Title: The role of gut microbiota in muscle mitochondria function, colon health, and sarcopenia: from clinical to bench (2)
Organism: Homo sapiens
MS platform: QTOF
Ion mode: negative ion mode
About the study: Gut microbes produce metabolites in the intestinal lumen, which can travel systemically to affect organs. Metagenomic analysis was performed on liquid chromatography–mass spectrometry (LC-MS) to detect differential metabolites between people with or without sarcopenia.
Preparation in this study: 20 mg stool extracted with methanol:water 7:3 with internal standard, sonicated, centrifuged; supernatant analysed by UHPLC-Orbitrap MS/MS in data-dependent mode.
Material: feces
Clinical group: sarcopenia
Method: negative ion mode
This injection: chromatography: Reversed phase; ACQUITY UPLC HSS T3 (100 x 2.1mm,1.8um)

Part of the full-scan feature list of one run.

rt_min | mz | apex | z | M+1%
8.26 | 650.866 | 3.0e2 | - | -
8.27 | 473.287 | 8.8e2 | - | -
8.27 | 487.271 | 4.5e2 | - | -
8.29 | 554.122 | 9.6e2 | - | -
8.29 | 531.201 | 6.9e2 | - | -
8.29 | 516.148 | 6.0e2 | - | -
8.29 | 555.222 | 5.0e2 | - | -
8.29 | 539.244 | 3.1e2 | - | -
8.29 | 284.931 | 2.9e2 | - | -
8.30 | 552.125 | 9.3e2 | - | -
8.30 | 573.194 | 6.8e2 | - | -
8.30 | 557.312 | 4.9e2 | - | -
8.30 | 511.233 | 4.5e2 | - | -
8.30 | 635.487 | 4.1e2 | - | -
8.30 | 884.518 | 4.0e2 | - | -
8.30 | 556.120 | 3.9e2 | - | -
8.31 | 429.153 | 4.0e2 | - | -
8.31 | 422.266 | 3.8e2 | - | -
8.31 | 434.266 | 6.2e2 | - | -
8.31 | 212.911 | 2.9e2 | - | -
8.34 | 132.900 | 9.9e2 | - | -
8.34 | 171.139 | 6.8e2 | - | -
8.34 | 576.253 | 5.3e2 | - | -
8.34 | 101.925 | 2.9e2 | - | -
8.35 | 534.303 | 9.5e2 | 1 | 50
8.35 | 599.173 | 4.5e2 | - | -
8.35 | 183.175 | 4.0e2 | - | -
8.35 | 497.293 | 4.0e2 | - | -
8.35 | 556.286 | 3.4e2 | - | -
8.35 | 577.256 | 3.4e2 | - | -
8.36 | 534.266 | 8.6e2 | 1 | 43
8.36 | 498.324 | 6.1e2 | - | -
8.36 | 351.230 | 4.2e2 | - | -
8.36 | 183.139 | 3.1e2 | - | -
8.36 | 378.248 | 5.8e2 | - | -
8.36 | 597.176 | 5.6e2 | - | -
8.36 | 495.300 | 5.4e2 | - | -
8.37 | 494.294 | 6.7e2 | - | -
8.38 | 518.337 | 7.6e2 | 1 | 46
8.38 | 159.939 | 3.7e2 | - | -
8.40 | 284.930 | 3.4e2 | - | -
8.41 | 192.958 | 6.4e2 | - | -
8.41 | 768.862 | 3.7e2 | - | -
8.42 | 216.880 | 9.9e2 | - | -
8.42 | 255.821 | 6.9e2 | - | -
8.42 | 143.868 | 3.5e2 | - | -
8.43 | 211.946 | 1.0e3 | - | -
8.44 | 221.842 | 4.8e2 | - | -
8.44 | 102.923 | 2.7e2 | - | -
8.45 | 141.016 | 1.1e3 | - | -
8.45 | 476.275 | 3.6e2 | - | -
8.46 | 219.845 | 9.2e2 | - | -
8.46 | 244.199 | 4.8e2 | - | -
8.46 | 198.906 | 4.3e2 | - | -
8.46 | 209.902 | 3.5e2 | - | -
8.46 | 145.865 | 3.0e2 | - | -
8.46 | 770.861 | 3.5e2 | - | -
8.46 | 279.767 | 2.9e2 | - | -
8.47 | 218.876 | 7.8e2 | - | -
8.47 | 176.837 | 3.1e2 | - | -
8.48 | 255.232 | 4.9e2 | - | -
8.48 | 522.191 | 3.4e2 | - | -
8.48 | 507.244 | 2.8e2 | - | -
8.49 | 515.304 | 5.1e2 | - | -
8.50 | 160.936 | 3.8e2 | - | -
8.50 | 270.974 | 3.4e2 | - | -
8.50 | 102.923 | 3.5e2 | - | -
8.51 | 143.991 | 3.0e2 | - | -
8.52 | 257.819 | 7.1e2 | - | -
8.53 | 241.181 | 9.5e2 | - | -
8.53 | 197.190 | 5.4e2 | - | -
8.53 | 138.019 | 3.4e2 | - | -
8.54 | 222.952 | 1.2e3 | - | -
8.54 | 211.000 | 2.7e2 | - | -
8.55 | 212.911 | 3.0e2 | - | -
8.55 | 195.933 | 5.0e2 | - | -
8.56 | 170.887 | 6.6e2 | - | -
8.56 | 243.790 | 4.7e2 | - | -
8.56 | 247.892 | 4.1e2 | - | -
8.56 | 567.298 | 4.0e2 | - | -
8.56 | 277.770 | 3.2e2 | - | -
8.57 | 770.860 | 3.5e2 | - | -
8.59 | 500.912 | 2.8e2 | - | -
8.60 | 210.949 | 1.1e3 | - | -
8.60 | 538.328 | 2.8e2 | - | -
8.62 | 101.925 | 3.2e2 | - | -
8.63 | 119.947 | 4.5e2 | - | -
8.63 | 271.227 | 3.5e2 | - | -
8.65 | 172.884 | 5.6e2 | - | -
8.67 | 510.235 | 4.3e2 | - | -
8.68 | 550.244 | 3.6e2 | - | -
8.68 | 592.193 | 3.5e2 | - | -
8.70 | 927.543 | 4.1e2 | - | -
8.70 | 311.222 | 4.1e2 | - | -
8.76 | 199.902 | 6.3e2 | - | -
8.76 | 143.991 | 3.3e2 | - | -
8.76 | 409.343 | 3.0e2 | - | -
8.77 | 530.300 | 6.2e2 | - | -
8.77 | 497.291 | 4.4e2 | - | -
8.77 | 770.861 | 3.1e2 | - | -
8.78 | 557.318 | 1.1e3 | - | -
8.78 | 480.307 | 4.1e2 | - | -
8.78 | 226.978 | 2.7e2 | - | -
8.79 | 612.259 | 5.7e2 | - | -
8.82 | 211.946 | 7.1e2 | - | -
8.86 | 270.974 | 2.5e2 | - | -
8.89 | 295.228 | 6.0e2 | - | -
8.89 | 101.925 | 3.8e2 | - | -
8.91 | 119.947 | 4.1e2 | - | -
8.91 | 226.977 | 3.2e2 | - | -
8.94 | 198.906 | 4.4e2 | - | -
8.94 | 114.949 | 3.2e2 | - | -
8.95 | 258.215 | 2.7e2 | - | -
8.98 | 578.216 | 5.0e2 | - | -
9.00 | 194.989 | 2.9e2 | - | -
9.01 | 243.195 | 3.2e2 | - | -
9.02 | 212.911 | 3.4e2 | - | -
9.03 | 536.206 | 7.7e2 | - | -
9.03 | 521.259 | 5.2e2 | - | -
9.03 | 247.892 | 2.8e2 | - | -
9.04 | 143.991 | 2.8e2 | - | -
9.05 | 160.936 | 4.1e2 | - | -
9.06 | 466.293 | 5.5e2 | - | -
9.06 | 198.906 | 2.6e2 | - | -
9.07 | 269.212 | 6.3e2 | - | -
9.07 | 101.002 | 4.7e2 | - | -
9.09 | 471.346 | 6.9e2 | - | -
9.09 | 479.295 | 2.9e2 | - | -
9.09 | 172.884 | 2.7e2 | - | -
9.13 | 255.196 | 6.1e2 | - | -
9.13 | 375.289 | 5.2e2 | - | -
9.13 | 192.958 | 3.1e2 | - | -
9.22 | 482.250 | 3.3e2 | - | -
9.24 | 226.978 | 2.8e2 | - | -
9.24 | 466.294 | 6.9e2 | - | -
9.26 | 313.238 | 4.1e2 | - | -
9.26 | 60.988 | 3.8e2 | - | -
9.26 | 249.962 | 3.4e2 | - | -
9.27 | 457.292 | 7.5e2 | - | -
9.27 | 321.220 | 5.4e2 | - | -
9.27 | 421.293 | 2.7e2 | - | -
9.28 | 460.267 | 9.4e2 | - | -
9.28 | 345.263 | 7.0e2 | - | -
9.28 | 435.310 | 6.2e2 | - | -
9.28 | 471.277 | 4.9e2 | - | -
9.28 | 101.925 | 4.2e2 | - | -
9.29 | 284.931 | 4.7e2 | - | -
9.29 | 433.247 | 4.2e2 | - | -
9.29 | 462.297 | 1.1e3 | - | -
9.34 | 241.793 | 2.7e2 | - | -
9.35 | 544.315 | 4.5e2 | - | -
9.36 | 571.334 | 1.2e3 | - | -
9.36 | 568.360 | 1.1e3 | 1 | 30
9.37 | 626.274 | 5.9e2 | - | -
9.37 | 471.346 | 5.2e2 | - | -
9.37 | 500.912 | 3.6e2 | - | -
9.37 | 218.876 | 3.0e2 | - | -
9.42 | 245.894 | 1.1e3 | - | -
9.42 | 194.989 | 3.1e2 | - | -
9.43 | 373.273 | 3.2e2 | - | -
9.44 | 82.954 | 3.6e2 | - | -
9.44 | 255.196 | 2.9e2 | - | -
9.44 | 199.170 | 4.4e2 | - | -
9.48 | 612.894 | 2.8e2 | - | -
9.49 | 211.946 | 3.7e2 | - | -
9.51 | 210.949 | 4.9e2 | - | -
9.51 | 236.817 | 3.0e2 | - | -
9.54 | 768.861 | 4.7e2 | - | -
9.59 | 199.851 | 4.0e2 | - | -
9.62 | 194.989 | 3.5e2 | - | -
9.63 | 256.845 | 3.4e2 | - | -
9.67 | 222.952 | 3.9e2 | - | -
9.67 | 236.817 | 3.0e2 | - | -
9.67 | 160.937 | 2.6e2 | - | -
9.68 | 227.201 | 5.3e2 | - | -
9.69 | 295.227 | 5.7e2 | - | -
9.70 | 535.308 | 6.7e2 | - | -
9.72 | 174.967 | 3.0e2 | - | -
9.73 | 457.292 | 5.2e2 | - | -
9.74 | 560.191 | 9.4e2 | - | -
9.74 | 555.297 | 9.3e2 | 1 | 35
9.74 | 773.568 | 7.1e2 | - | -
9.74 | 97.931 | 6.0e2 | - | -
9.74 | 433.247 | 5.4e2 | - | -
9.74 | 515.206 | 4.5e2 | - | -
9.74 | 138.891 | 3.7e2 | - | -
9.75 | 376.261 | 1.1e3 | - | -
9.77 | 82.954 | 3.1e2 | - | -
9.78 | 219.978 | 4.0e2 | - | -
9.78 | 612.893 | 2.9e2 | - | -
9.80 | 201.906 | 7.7e2 | - | -
9.80 | 213.186 | 4.5e2 | - | -
9.80 | 500.912 | 3.9e2 | - | -
9.81 | 59.015 | 4.5e2 | - | -
9.81 | 323.235 | 4.5e2 | - | -
9.82 | 347.279 | 5.8e2 | - | -
9.83 | 480.308 | 4.9e2 | - | -
9.83 | 435.233 | 4.8e2 | - | -
9.83 | 399.182 | 3.2e2 | - | -
9.83 | 119.947 | 3.0e2 | - | -
9.84 | 621.505 | 6.2e2 | - | -
9.84 | 311.168 | 3.0e2 | - | -
9.85 | 357.216 | 7.4e2 | - | -
9.85 | 439.175 | 4.3e2 | - | -
9.85 | 248.905 | 3.4e2 | - | -
9.85 | 114.990 | 2.8e2 | - | -
9.86 | 103.977 | 9.0e2 | - | -
9.87 | 249.962 | 3.0e2 | - | -
9.88 | 101.002 | 3.4e2 | - | -
9.90 | 59.015 | 4.4e2 | - | -
9.91 | 236.816 | 3.9e2 | - | -
9.91 | 82.954 | 3.3e2 | - | -
9.92 | 249.963 | 3.6e2 | - | -
9.92 | 347.279 | 3.4e2 | - | -
9.93 | 433.295 | 6.7e2 | - | -
9.93 | 409.250 | 5.3e2 | - | -
9.95 | 256.845 | 3.7e2 | - | -
9.97 | 297.242 | 4.6e2 | - | -
9.98 | 141.017 | 4.8e2 | - | -
10.03 | 265.147 | 6.4e2 | - | -
10.04 | 541.318 | 3.5e2 | - | -
10.05 | 297.153 | 4.1e2 | - | -
10.08 | 379.245 | 6.4e2 | - | -
10.08 | 335.217 | 4.2e2 | - | -
10.08 | 299.255 | 4.1e2 | - | -
10.09 | 333.219 | 1.1e3 | - | -
10.09 | 382.220 | 4.9e2 | - | -
10.10 | 155.865 | 7.7e2 | - | -
10.10 | 255.790 | 6.4e2 | - | -
10.11 | 153.868 | 1.2e3 | - | -
10.11 | 786.837 | 3.2e2 | - | -
10.12 | 213.186 | 6.5e2 | - | -
10.13 | 253.794 | 1.0e3 | - | -
10.13 | 197.962 | 6.5e2 | - | -
10.15 | 227.201 | 6.0e2 | - | -
10.18 | 249.962 | 3.5e2 | - | -
10.18 | 241.216 | 2.7e2 | - | -
10.20 | 375.275 | 4.2e2 | - | -
10.20 | 251.201 | 3.2e2 | - | -
10.21 | 351.230 | 4.7e2 | - | -
10.22 | 59.015 | 3.2e2 | - | -
10.26 | 155.865 | 6.5e2 | - | -
10.26 | 209.949 | 3.2e2 | - | -
10.29 | 243.899 | 4.7e2 | - | -
10.30 | 217.854 | 3.5e2 | - | -
10.31 | 612.893 | 4.0e2 | - | -
10.31 | 114.990 | 2.9e2 | - | -
10.32 | 101.925 | 3.3e2 | - | -
10.34 | 253.793 | 8.8e2 | - | -
10.36 | 255.790 | 5.8e2 | - | -
10.38 | 96.959 | 2.8e2 | - | -
10.39 | 413.289 | 4.5e2 | - | -
10.40 | 389.246 | 4.2e2 | - | -
10.41 | 301.216 | 4.3e2 | - | -
10.41 | 249.962 | 3.7e2 | - | -
10.47 | 212.910 | 5.2e2 | - | -
10.51 | 114.990 | 4.3e2 | - | -
10.52 | 227.201 | 6.8e2 | - | -
10.52 | 786.838 | 3.2e2 | - | -
10.57 | 174.967 | 3.0e2 | - | -
10.57 | 271.227 | 1.2e3 | - | -
10.57 | 235.820 | 3.7e2 | - | -
10.58 | 284.931 | 6.3e2 | - | -
10.59 | 101.925 | 3.7e2 | - | -
10.60 | 160.938 | 3.0e2 | - | -
10.62 | 227.201 | 6.5e2 | - | -
10.62 | 155.865 | 3.4e2 | - | -
10.64 | 199.804 | 2.9e2 | - | -
10.70 | 114.990 | 3.1e2 | - | -
10.72 | 599.365 | 8.2e2 | - | -
10.73 | 654.305 | 2.9e2 | - | -
10.74 | 529.866 | 6.0e2 | - | -
10.74 | 159.919 | 3.5e2 | - | -
10.75 | 174.967 | 3.6e2 | - | -
10.77 | 483.240 | 5.5e2 | - | -
10.79 | 612.893 | 3.6e2 | - | -
10.79 | 786.838 | 2.8e2 | - | -
10.80 | 195.810 | 2.6e2 | - | -
10.81 | 258.863 | 3.3e2 | - | -
10.81 | 253.216 | 6.0e2 | - | -
10.82 | 197.808 | 3.1e2 | - | -
10.83 | 983.989 | 4.3e2 | - | -
10.85 | 311.168 | 7.7e2 | - | -
10.86 | 114.989 | 3.4e2 | - | -
10.90 | 253.793 | 3.6e2 | - | -
10.91 | 325.183 | 4.4e2 | - | -
10.91 | 255.791 | 3.0e2 | - | -
10.96 | 241.216 | 7.0e2 | - | -
10.96 | 236.816 | 6.5e2 | - | -
10.98 | 174.967 | 3.9e2 | - | -
11.01 | 199.850 | 5.5e2 | - | -
11.03 | 497.255 | 3.3e2 | - | -
11.04 | 162.913 | 7.0e2 | - | -
11.04 | 249.963 | 4.4e2 | - | -
11.05 | 365.245 | 8.1e2 | - | -
11.05 | 138.890 | 7.4e2 | - | -
11.05 | 379.157 | 6.6e2 | - | -
11.05 | 159.919 | 5.6e2 | - | -
11.05 | 84.939 | 5.2e2 | - | -
11.05 | 101.924 | 3.5e2 | - | -
11.06 | 156.944 | 8.1e2 | - | -
11.06 | 258.863 | 6.3e2 | - | -
11.06 | 113.926 | 4.9e2 | - | -
11.10 | 235.820 | 4.9e2 | - | -
11.10 | 153.868 | 2.6e2 | - | -
11.15 | 786.838 | 3.7e2 | - | -
11.16 | 481.297 | 7.4e2 | - | -
11.26 | 466.305 | 4.5e2 | - | -
11.26 | 612.893 | 4.4e2 | - | -
11.29 | 235.820 | 2.6e2 | - | -
11.35 | 79.958 | 3.1e2 | - | -
11.37 | 634.887 | 5.6e2 | - | -
11.38 | 268.953 | 9.3e2 | - | -
11.41 | 325.183 | 8.4e2 | - | -
11.41 | 339.199 | 4.9e2 | - | -
11.42 | 174.967 | 3.9e2 | - | -
11.43 | 216.854 | 3.4e2 | - | -
11.46 | 469.911 | 3.2e2 | - | -
11.48 | 235.820 | 2.5e2 | - | -
11.57 | 79.958 | 3.3e2 | - | -
11.57 | 299.906 | 2.8e2 | - | -
11.59 | 1036.991 | 6.8e2 | - | -
11.59 | 60.988 | 5.8e2 | - | -
11.59 | 628.870 | 3.0e2 | - | -
11.60 | 499.915 | 6.1e2 | - | -
11.63 | 311.168 | 3.6e2 | - | -
11.63 | 339.198 | 3.4e2 | - | -
11.64 | 656.880 | 2.6e2 | - | -
11.66 | 204.970 | 5.9e2 | - | -
11.66 | 770.861 | 5.1e2 | - | -
11.67 | 363.941 | 9.7e2 | - | -
11.67 | 226.977 | 8.6e2 | - | -
11.68 | 103.977 | 2.7e2 | - | -
11.69 | 162.913 | 4.1e2 | - | -
11.69 | 469.911 | 3.2e2 | - | -
11.70 | 520.908 | 9.6e2 | - | -
11.70 | 258.864 | 4.5e2 | - | -
11.70 | 317.224 | 3.7e2 | - | -
11.71 | 156.944 | 6.7e2 | - | -
11.71 | 340.866 | 5.0e2 | - | -
11.71 | 84.938 | 4.4e2 | - | -
11.71 | 138.890 | 3.8e2 | - | -
11.72 | 216.853 | 6.1e2 | - | -
11.72 | 97.931 | 3.7e2 | - | -
11.76 | 650.865 | 5.7e2 | - | -
11.81 | 79.958 | 2.7e2 | - | -
11.82 | 983.988 | 2.8e2 | - | -
11.84 | 110.984 | 9.0e2 | - | -
11.86 | 514.891 | 1.1e3 | - | -
11.88 | 612.893 | 4.6e2 | - | -
11.88 | 248.903 | 4.4e2 | - | -
11.92 | 307.263 | 3.5e2 | - | -
11.92 | 299.905 | 2.5e2 | - | -
11.94 | 364.938 | 7.2e2 | - | -
11.97 | 469.911 | 2.7e2 | - | -
11.99 | 467.317 | 4.8e2 | - | -
12.01 | 955.966 | 2.8e2 | - | -
12.03 | 500.912 | 4.7e2 | - | -
12.05 | 983.987 | 2.5e2 | - | -
12.06 | 786.838 | 3.0e2 | - | -
12.07 | 103.977 | 1.1e3 | - | -
12.07 | 201.906 | 1.0e3 | - | -
12.07 | 197.963 | 8.8e2 | - | -
12.07 | 119.947 | 7.2e2 | - | -
12.07 | 485.282 | 4.4e2 | - | -
12.07 | 243.916 | 4.0e2 | - | -
12.08 | 156.944 | 7.7e2 | - | -
12.08 | 97.931 | 7.5e2 | - | -
12.08 | 79.958 | 5.3e2 | - | -
12.08 | 84.939 | 5.1e2 | - | -
12.09 | 198.930 | 4.9e2 | - | -
12.09 | 467.276 | 6.2e2 | - | -
12.09 | 138.019 | 5.7e2 | - | -
12.10 | 509.286 | 9.3e2 | - | -
12.10 | 445.253 | 6.5e2 | - | -
12.10 | 549.318 | 5.2e2 | - | -
12.11 | 255.232 | 3.6e2 | - | -
12.12 | 463.009 | 6.3e2 | - | -
12.14 | 201.957 | 9.2e2 | - | -
12.14 | 538.996 | 7.3e2 | - | -
12.14 | 612.894 | 2.8e2 | - | -
12.14 | 346.011 | 9.4e2 | - | -
12.14 | 599.005 | 9.1e2 | - | -
12.14 | 397.007 | 7.8e2 | - | -
12.14 | 756.993 | 6.3e2 | - | -
12.14 | 696.981 | 4.9e2 | - | -
12.14 | 412.985 | 4.8e2 | - | -
12.14 | 354.938 | 3.1e2 | - | -
12.15 | 334.974 | 7.2e2 | - | -
12.15 | 129.024 | 5.2e2 | - | -
12.15 | 618.974 | 3.8e2 | - | -
12.16 | 156.982 | 1.2e3 | - | -
12.16 | 848.956 | 1.0e3 | - | -
12.16 | 694.961 | 6.6e2 | - | -
12.16 | 352.942 | 4.3e2 | - | -
12.16 | 982.901 | 4.2e2 | - | -
12.16 | 930.959 | 3.9e2 | - | -
12.16 | 776.964 | 3.6e2 | - | -
12.17 | 632.954 | 9.7e2 | - | -
12.17 | 790.942 | 8.8e2 | - | -
